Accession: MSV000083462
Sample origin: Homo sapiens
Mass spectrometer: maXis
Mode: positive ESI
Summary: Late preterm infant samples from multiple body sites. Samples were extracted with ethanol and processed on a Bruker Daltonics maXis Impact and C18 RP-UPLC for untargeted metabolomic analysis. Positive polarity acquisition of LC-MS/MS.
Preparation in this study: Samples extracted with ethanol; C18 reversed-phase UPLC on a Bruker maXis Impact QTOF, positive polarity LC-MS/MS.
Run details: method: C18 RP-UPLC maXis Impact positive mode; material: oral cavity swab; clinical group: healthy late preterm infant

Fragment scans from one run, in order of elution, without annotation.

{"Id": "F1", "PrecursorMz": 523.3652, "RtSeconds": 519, "peak_list": [[121.101,21],[211.098,22],[245.141,22],[313.274,30],[337.106,18],[339.296,32],[520.585,47],[521.351,277],[523.366,1000]]}

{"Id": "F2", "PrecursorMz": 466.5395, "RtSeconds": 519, "peak_list": [[102.091,12],[123.120,19],[175.148,15],[242.286,15],[270.317,10],[311.297,97],[312.300,10],[328.325,32],[351.312,11],[368.356,151],[369.361,44],[463.319,10],[464.322,15],[466.540,1000]]}

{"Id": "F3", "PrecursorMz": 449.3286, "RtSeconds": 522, "peak_list": [[95.084,27],[159.120,29],[187.150,64],[189.091,25],[367.339,32],[446.325,36],[447.288,31],[447.319,46],[449.329,1000]]}

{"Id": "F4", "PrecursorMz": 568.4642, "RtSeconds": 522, "peak_list": [[102.092,75],[123.118,186],[124.124,39],[311.297,237],[312.303,69],[368.356,1000],[369.360,312],[394.375,63],[565.407,40],[568.463,324]]}

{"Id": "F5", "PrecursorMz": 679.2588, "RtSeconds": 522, "peak_list": [[337.108,501],[338.111,95],[365.139,1000],[366.142,206],[367.144,32],[677.462,31]]}

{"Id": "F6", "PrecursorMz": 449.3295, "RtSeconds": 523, "peak_list": [[135.119,33],[187.155,31],[201.167,30],[447.312,56],[447.348,62],[449.329,1000]]}

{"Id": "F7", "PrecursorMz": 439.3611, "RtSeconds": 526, "peak_list": [[95.086,532],[109.103,240],[119.086,237],[121.104,384],[123.118,488],[133.104,322],[135.115,310],[137.134,258],[147.118,429],[149.134,411],[161.136,374],[163.116,221],[163.151,201],[173.135,199],[175.150,276],[187.152,183],[189.165,340],[191.180,231],[203.181,256],[215.178,285],[227.180,235],[231.174,201],[233.153,253],[285.228,308],[293.221,174],[339.275,349],[340.277,324],[351.280,224],[420.340,180],[421.349,368],[422.375,194],[437.348,575],[439.362,1000]]}

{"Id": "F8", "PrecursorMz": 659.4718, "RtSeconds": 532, "peak_list": [[115.074,38],[117.092,209],[157.104,40],[157.125,57],[175.134,137],[184.070,40],[189.170,35],[227.134,42],[233.173,108],[305.160,258],[306.164,50],[313.202,83],[313.277,50],[331.210,46],[337.109,49],[389.255,144],[390.254,47],[413.289,45],[421.346,37],[423.366,53],[447.297,135],[487.325,40],[505.338,85],[561.367,35],[563.380,134],[619.401,37],[621.422,92],[623.431,56],[656.424,48],[656.479,55],[657.498,1000]]}

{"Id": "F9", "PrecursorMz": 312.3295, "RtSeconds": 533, "peak_list": [[88.076,126],[105.035,148],[149.061,437],[150.065,13],[310.314,26],[312.329,1000]]}

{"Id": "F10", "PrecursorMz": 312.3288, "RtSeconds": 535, "peak_list": [[88.076,154],[105.034,260],[116.973,30],[149.060,703],[310.312,31],[312.329,1000]]}

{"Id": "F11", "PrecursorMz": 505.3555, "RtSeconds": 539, "peak_list": [[159.120,12],[199.138,14],[249.107,17],[251.124,12],[461.335,13],[502.353,13],[503.337,41],[505.355,1000]]}

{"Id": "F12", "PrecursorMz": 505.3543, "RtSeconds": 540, "peak_list": [[199.136,43],[503.303,30],[503.347,56],[505.354,1000]]}
